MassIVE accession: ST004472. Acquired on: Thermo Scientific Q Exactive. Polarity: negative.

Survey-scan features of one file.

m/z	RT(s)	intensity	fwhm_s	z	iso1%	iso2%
254.623	144	8.7e5	6	2	34	-
235.170	144	6.6e5	5	1	22	-
421.299	144	4.6e5	6	1	18	-
583.472	144	3.6e5	4	1	47	-
589.519	144	3.5e5	4	-	-	-
553.519	144	3.4e5	4	-	-	-
403.288	144	2.8e5	7	-	-	-
570.545	144	1.8e5	2	-	-	-
294.619	145	5.8e5	6	2	39	-
654.302	145	3.8e5	9	1	46	-
590.522	145	2.2e5	4	-	-	-
381.058	145	2.1e5	4	-	-	-
446.327	145	1.8e5	5	-	-	-
143.071	145	1.7e5	4	-	-	-
209.118	145	1.5e5	4	-	-	-
537.488	145	7.4e5	3	1	40	-
233.155	145	5.1e5	6	-	-	-
393.241	145	3.0e5	4	-	-	-
561.488	145	2.8e5	5	-	-	-
278.221	145	2.6e5	5	-	-	-
562.492	145	2.4e5	2	-	-	-
487.342	145	2.2e5	3	-	-	-
525.487	145	1.8e5	2	-	-	-
457.331	145	1.7e5	6	-	-	-
234.158	145	1.5e5	4	-	-	-
453.230	145	1.4e5	5	-	-	-
282.154	145	6.5e5	5	-	-	-
267.232	145	6.3e5	5	-	-	-
535.472	145	6.2e5	3	1	30	-
559.473	145	4.0e5	2	1	38	-
293.248	145	2.4e5	4	-	-	-
345.281	145	2.1e5	6	-	-	-
366.210	145	1.7e5	2	-	-	-
449.138	145	1.5e5	2	-	-	-
309.169	145	2.9e5	4	-	-	-
134.894	145	2.2e5	4	-	-	-
608.358	145	2.2e5	3	-	-	-
370.154	145	1.9e5	5	-	-	-
481.282	145	1.8e5	5	-	-	-
439.264	145	1.6e5	5	-	-	-
271.145	145	1.5e5	5	-	-	-
348.679	146	3.6e5	5	-	-	-
280.138	146	3.3e5	5	-	-	-
377.236	146	3.2e5	5	-	-	-
275.201	146	3.1e5	6	-	-	-
163.040	146	2.2e5	4	-	-	-
251.201	146	2.0e5	5	-	-	-
670.296	146	1.9e5	7	-	-	-
229.959	146	1.7e5	2	-	-	-
294.985	146	1.6e5	7	-	-	-
272.169	146	1.5e5	2	-	-	-
196.994	146	1.4e5	18	-	-	-
623.304	146	1.3e5	3	-	-	-
249.185	146	1.0e5	6	-	-	-
448.137	146	7.6e5	6	-	-	-
578.245	146	3.8e5	5	-	-	-
249.150	146	1.9e5	4	-	-	-
681.259	146	1.3e5	3	-	-	-
308.119	146	1.3e5	5	-	-	-
289.617	146	7.8e5	5	2	36	-
351.220	146	7.6e5	5	1	16	-
242.220	146	4.1e5	4	-	-	-
279.384	146	3.8e5	5	-	-	-
171.102	146	2.6e5	6	-	-	-
485.326	146	2.2e5	4	-	-	-
216.994	146	1.9e5	2	-	-	-
191.107	146	1.5e5	1	-	-	-
595.272	146	1.4e5	4	-	-	-
569.278	146	1.4e5	5	-	-	-
374.139	146	1.3e5	13	-	-	-
484.171	146	1.2e5	2	-	-	-
235.181	146	1.2e5	2	-	-	-
512.476	147	4.7e5	4	-	-	-
303.607	147	2.5e5	2	-	-	-
256.102	147	2.4e5	3	-	-	-
293.611	147	2.2e5	2	-	-	-
375.220	147	2.1e5	5	-	-	-
256.132	147	1.9e5	2	-	-	-
251.012	147	1.8e5	7	-	-	-
297.126	147	1.5e5	2	-	-	-
201.149	147	1.1e5	3	-	-	-
348.177	147	7.7e5	7	-	-	-
289.623	147	3.7e5	6	-	-	-
284.118	147	3.0e5	3	-	-	-
100.004	147	2.3e5	17	-	-	-
149.024	147	2.2e5	6	-	-	-
154.014	147	1.8e5	7	-	-	-
399.089	147	1.8e5	4	-	-	-
384.311	147	1.7e5	4	-	-	-
351.326	147	1.2e5	4	-	-	-
303.108	147	1.2e5	7	-	-	-
295.134	147	1.1e5	6	-	-	-
321.243	147	1.1e5	10	-	-	-
451.150	147	2.7e5	6	-	-	-
255.630	147	2.3e5	4	-	-	-
239.201	147	1.6e5	7	-	-	-
348.159	147	1.3e5	2	-	-	-
473.256	147	1.2e5	4	-	-	-
152.035	147	1.2e5	15	-	-	-
579.248	147	1.2e5	5	-	-	-
292.127	147	1.1e5	4	-	-	-
223.170	148	7.8e5	5	1	15	-
221.154	148	4.5e5	5	-	-	-
236.105	148	4.5e5	4	-	-	-
357.149	148	4.4e5	5	1	32	-
220.146	148	1.9e5	3	-	-	-
393.267	148	1.8e5	4	-	-	-
367.165	148	2.0e5	4	-	-	-
501.215	148	1.6e5	3	-	-	-
239.165	148	1.3e5	3	-	-	-
180.030	148	1.1e5	15	-	-	-
295.103	148	1.0e5	8	-	-	-
195.139	148	6.4e5	5	-	-	-
291.124	148	5.0e5	4	-	-	-
341.671	148	4.4e5	7	-	-	-
356.171	148	4.1e5	5	1	22	-
299.075	148	2.9e5	5	2	28	-
545.314	148	2.6e5	5	1	40	-
225.186	148	2.6e5	5	-	-	-
258.153	148	2.3e5	4	-	-	-
552.299	148	1.7e5	4	-	-	-
207.139	148	1.7e5	4	-	-	-
352.158	148	1.5e5	4	-	-	-
366.969	148	1.1e5	3	-	-	-
187.097	148	1.0e5	6	-	-	-
313.238	149	1.5e5	3	-	-	-
399.184	149	1.4e5	5	-	-	-
237.185	149	1.2e5	5	-	-	-
254.126	149	3.0e5	6	-	-	-
258.991	149	2.1e5	7	-	-	-
213.186	149	6.7e5	5	1	15	-
283.117	149	4.6e5	4	-	-	-
358.104	149	1.2e5	5	-	-	-
283.420	149	6.3e5	4	-	-	-
193.123	149	3.2e5	6	-	-	-
347.258	149	1.3e5	6	-	-	-
173.118	149	1.0e5	10	-	-	-
256.106	149	1.0e5	3	-	-	-
244.137	150	8.0e5	5	1	14	-
242.122	150	6.6e5	5	1	17	-
531.299	150	6.1e5	8	1	35	-
357.101	150	5.2e5	5	-	-	-
401.200	150	4.4e5	8	-	-	-
255.366	150	4.1e5	4	-	-	-
334.161	150	2.4e5	6	2	49	-
283.987	150	1.7e5	6	-	-	-
273.091	150	1.4e5	6	-	-	-
315.196	150	5.3e5	6	1	24	-
327.154	150	4.4e5	6	-	-	-
417.195	150	2.5e5	6	-	-	-
314.582	150	2.1e5	5	-	-	-
293.212	151	1.1e5	10	-	-	-
197.154	152	2.0e5	8	-	-	-
387.238	152	2.8e5	6	1	24	-
327.656	152	1.8e5	5	-	-	-
276.029	152	3.2e5	5	-	-	-
240.106	152	1.3e5	5	-	-	-
319.227	153	3.5e5	10	1	28	-
154.947	153	1.3e5	18	-	-	-
230.122	153	1.1e5	5	-	-	-
297.614	153	6.0e5	6	-	-	-
185.154	153	5.4e5	7	-	-	-
317.212	153	4.1e5	6	1	21	-
508.303	153	2.8e5	5	1	32	-
473.248	153	1.9e5	6	-	-	-
486.254	153	1.6e5	5	2	38	-
263.632	153	1.3e5	8	-	-	-
329.588	153	1.1e5	5	-	-	-
299.259	153	7.6e5	7	-	-	-
594.241	153	6.0e5	5	1	32	8
485.249	153	2.2e5	6	-	-	-
475.264	153	1.9e5	5	-	-	-
326.147	153	1.1e5	6	-	-	-
329.170	154	6.8e5	6	2	34	-
361.238	154	1.5e5	10	-	-	-
350.175	154	1.3e5	6	-	-	-
298.115	154	2.3e5	5	-	-	-
257.176	154	1.5e5	6	-	-	-
679.316	154	1.4e5	8	-	-	-
549.103	154	1.0e5	4	-	-	-
263.130	154	4.5e5	7	-	-	-
925.515	154	4.3e5	7	-	-	-
274.048	154	3.6e5	5	2	30	-
255.197	154	2.4e5	5	-	-	-
799.008	154	1.9e5	7	-	-	-
697.290	154	1.8e5	8	1	52	-
255.361	154	1.7e5	4	-	-	-
283.117	154	1.7e5	2	-	-	-
443.353	154	1.6e5	4	-	-	-
363.165	154	1.5e5	6	-	-	-
372.160	154	1.5e5	9	-	-	-
300.262	154	1.4e5	6	-	-	-
485.750	154	1.4e5	7	1	44	-
329.086	155	2.3e5	5	-	-	-
474.256	155	2.3e5	7	2	57	-
480.273	155	1.6e5	6	-	-	-
441.337	155	1.6e5	4	-	-	-
274.099	155	2.0e5	6	-	-	-
605.405	155	1.6e5	4	-	-	-
475.766	155	1.4e5	5	-	-	-
264.138	155	2.1e5	6	-	-	-
463.262	156	2.0e5	6	-	-	-
926.521	156	1.5e5	7	-	-	-
448.742	156	1.2e5	6	-	-	-
233.154	156	8.6e5	7	1	16	-
188.035	156	5.7e5	12	-	-	-
295.228	156	3.0e5	10	1	22	-
695.239	156	3.8e5	5	1	34	-
557.280	156	3.0e5	9	-	-	-
241.181	156	1.6e5	6	-	-	-
347.617	156	1.4e5	5	-	-	-
343.149	157	4.5e5	9	2	37	-
142.917	157	4.3e5	7	-	-	-
271.119	157	3.9e5	12	-	-	-
448.241	157	2.7e5	5	1	43	-
445.368	157	1.9e5	7	-	-	-
222.091	157	1.5e5	9	-	-	-
242.055	157	1.1e5	7	-	-	-
155.108	157	6.6e5	5	-	-	-
347.116	157	3.7e5	6	-	-	-
521.384	157	2.1e5	9	-	-	-
169.123	157	1.5e5	10	-	-	-
259.075	157	1.4e5	5	-	-	-
216.106	157	1.4e5	5	-	-	-
234.110	157	1.3e5	3	-	-	-
254.148	157	1.3e5	5	-	-	-
96.009	157	1.2e5	17	-	-	-
331.191	157	1.2e5	12	-	-	-
239.178	157	1.1e5	4	-	-	-
140.919	157	3.7e5	7	-	-	-
282.096	157	1.1e5	7	-	-	-
209.154	158	3.2e5	6	-	-	-
263.165	158	1.2e5	8	-	-	-
253.144	158	6.9e5	6	-	-	-
531.272	158	6.0e5	9	-	-	-
443.247	158	3.5e5	7	1	38	-
153.092	158	2.6e5	5	-	-	-
429.337	158	2.2e5	5	-	-	-
557.286	158	2.2e5	6	-	-	-
402.020	158	2.0e5	7	-	-	-
241.063	158	1.6e5	9	-	-	-
309.243	158	1.1e5	6	-	-	-
271.228	158	7.9e5	5	1	18	-
356.157	158	1.1e5	8	-	-	-
238.941	158	1.0e5	5	-	-	-
225.062	159	4.8e5	7	-	-	-
283.080	159	3.9e5	7	1	19	-
250.145	159	2.5e5	8	-	-	-
335.223	159	1.9e5	9	-	-	-
627.520	159	1.4e5	6	-	-	-
445.084	159	1.4e5	7	-	-	-
655.551	159	1.3e5	7	-	-	-
365.117	159	1.3e5	6	-	-	-
150.009	159	2.6e5	6	-	-	-
469.226	159	1.5e5	8	-	-	-
155.027	159	1.1e5	15	-	-	-
159.030	159	8.3e5	10	-	-	-
192.049	159	8.1e5	5	1	10	-
289.101	159	2.1e5	5	-	-	-
327.174	159	1.7e5	4	-	-	-
351.164	159	1.3e5	8	-	-	-
203.094	159	1.1e5	3	-	-	-
265.181	160	3.8e5	5	1	18	-
345.176	160	1.5e5	4	-	-	-
112.985	160	1.3e5	15	-	-	-
219.175	160	2.6e5	7	-	-	-
141.092	160	1.8e5	4	-	-	-
227.165	160	1.7e5	4	-	-	-
329.154	161	5.2e5	5	1	24	-
163.076	161	4.9e5	4	-	-	-
242.176	161	3.5e5	4	-	-	-
387.097	161	3.0e5	10	-	-	-
403.191	161	2.4e5	5	1	28	-
345.186	161	2.1e5	4	-	-	-
389.175	161	2.1e5	4	-	-	-
311.222	161	2.0e5	9	-	-	-
178.844	161	1.8e5	8	-	-	-
433.066	161	1.7e5	5	-	-	-
180.842	161	1.6e5	8	-	-	-
367.212	161	1.5e5	4	-	-	-
93.001	161	1.4e5	4	-	-	-
415.016	161	1.3e5	4	-	-	-
396.348	161	1.3e5	4	-	-	-
87.009	161	1.2e5	16	-	-	-
316.916	161	1.1e5	4	-	-	-
373.045	161	5.6e5	7	-	-	-
221.154	161	5.5e5	5	1	19	-
357.149	161	4.8e5	5	1	27	-
88.004	161	2.8e5	5	-	-	-
299.044	161	2.4e5	6	-	-	-
434.006	161	2.1e5	5	-	-	-
379.015	161	2.1e5	5	-	-	-
241.039	161	2.0e5	5	-	-	-
145.087	161	1.5e5	4	-	-	-
448.064	161	1.5e5	4	-	-	-
173.045	161	1.4e5	5	-	-	-
221.104	161	1.4e5	16	-	-	-
253.087	161	1.3e5	8	-	-	-
241.108	161	1.3e5	3	-	-	-
283.192	161	1.2e5	9	-	-	-
362.184	161	1.2e5	3	-	-	-
352.213	161	1.2e5	3	-	-	-
342.141	161	1.1e5	5	-	-	-
480.377	161	1.1e5	2	-	-	-
300.987	161	6.0e5	3	-	-	-
361.180	161	2.0e5	4	-	-	-
83.014	161	1.7e5	6	-	-	-
119.050	161	1.4e5	5	-	-	-
185.082	161	1.3e5	9	-	-	-
277.145	161	1.1e5	11	-	-	-
92.021	161	1.1e5	4	-	-	-
116.071	161	1.1e5	16	-	-	-
269.610	162	7.7e5	4	-	-	-
95.952	162	6.9e5	2	-	-	-
359.164	162	3.2e5	5	-	-	-
298.046	162	3.0e5	7	-	-	-
254.882	162	2.3e5	2	-	-	-
252.884	162	1.9e5	2	-	-	-
194.906	162	1.6e5	2	-	-	-
373.062	162	1.3e5	4	-	-	-
157.087	162	1.2e5	10	-	-	-
637.541	162	1.1e5	2	-	-	-
641.572	162	7.6e5	6	1	42	-
74.990	162	2.9e5	5	-	-	-
463.115	162	2.8e5	2	-	-	-
515.431	162	2.7e5	3	1	47	-
461.118	162	2.5e5	3	-	-	-
521.082	162	1.9e5	6	-	-	-
374.045	162	1.7e5	5	-	-	-
121.014	162	1.4e5	5	-	-	-
156.001	162	1.1e5	14	-	-	-
237.092	162	5.8e5	5	-	-	-
361.187	162	4.5e5	4	-	-	-
359.046	162	2.7e5	4	-	-	-
467.241	162	2.4e5	4	-	-	-
199.134	162	2.2e5	4	-	-	-
149.060	162	1.7e5	3	-	-	-
215.092	162	1.6e5	4	-	-	-
560.398	162	1.6e5	2	-	-	-
120.020	162	1.6e5	6	-	-	-
200.075	162	1.3e5	2	-	-	-
487.399	162	1.2e5	2	-	-	-
150.056	162	1.2e5	8	-	-	-
306.128	162	1.1e5	3	-	-	-
371.065	162	8.6e5	5	1	27	-
299.026	162	4.5e5	5	-	-	-
213.149	162	4.4e5	5	-	-	-
301.165	162	4.2e5	4	-	-	-
405.207	162	3.4e5	4	1	32	-
479.372	162	3.2e5	4	-	-	-
203.002	162	2.6e5	5	-	-	-
270.111	162	2.5e5	4	-	-	-
389.076	162	2.2e5	3	-	-	-
250.027	162	1.8e5	2	-	-	-
80.965	162	1.8e5	2	-	-	-
151.040	162	1.7e5	9	-	-	-
465.257	162	1.5e5	2	-	-	-
118.030	162	1.5e5	1	-	-	-
336.160	163	8.5e5	12	-	-	-
262.620	163	6.8e5	7	-	-	-
555.317	163	5.0e5	9	-	-	-
447.063	163	4.8e5	8	1	32	34
283.419	163	3.8e5	2	-	-	-
337.167	163	3.7e5	6	-	-	-
454.170	163	3.4e5	4	-	-	-
457.226	163	3.2e5	2	-	-	-
501.416	163	3.0e5	5	-	-	-
389.091	163	2.8e5	6	-	-	-
479.110	163	1.9e5	3	-	-	-
217.017	163	1.8e5	7	-	-	-
511.254	163	1.8e5	4	-	-	-
312.298	163	1.5e5	7	-	-	-
267.072	163	1.5e5	5	-	-	-
233.012	163	1.4e5	4	-	-	-
473.166	163	1.3e5	2	-	-	-
99.926	163	1.2e5	3	-	-	-
275.045	163	1.2e5	2	-	-	-
456.168	163	3.1e5	4	-	-	-
243.196	163	2.8e5	2	-	-	-
515.266	163	2.6e5	3	-	-	-
532.275	163	2.2e5	2	-	-	-
260.082	163	2.0e5	7	-	-	-
333.206	163	1.8e5	4	-	-	-
229.044	163	1.5e5	6	-	-	-
529.256	163	5.1e5	7	1	38	-
80.893	163	3.4e5	2	-	-	-
255.101	163	2.5e5	2	-	-	-
82.954	163	2.3e5	4	-	-	-
401.309	163	1.9e5	3	-	-	-
294.985	163	1.8e5	5	-	-	-
343.133	163	1.7e5	3	-	-	-
514.262	164	3.7e5	4	-	-	-
497.277	164	2.2e5	3	-	-	-
494.257	164	2.1e5	5	-	-	-
180.038	164	1.9e5	4	-	-	-
222.023	164	1.9e5	2	-	-	-
171.012	164	1.8e5	6	-	-	-
239.177	164	1.0e5	6	-	-	-
509.289	164	8.6e5	4	-	-	-
415.306	164	7.2e5	6	-	-	-
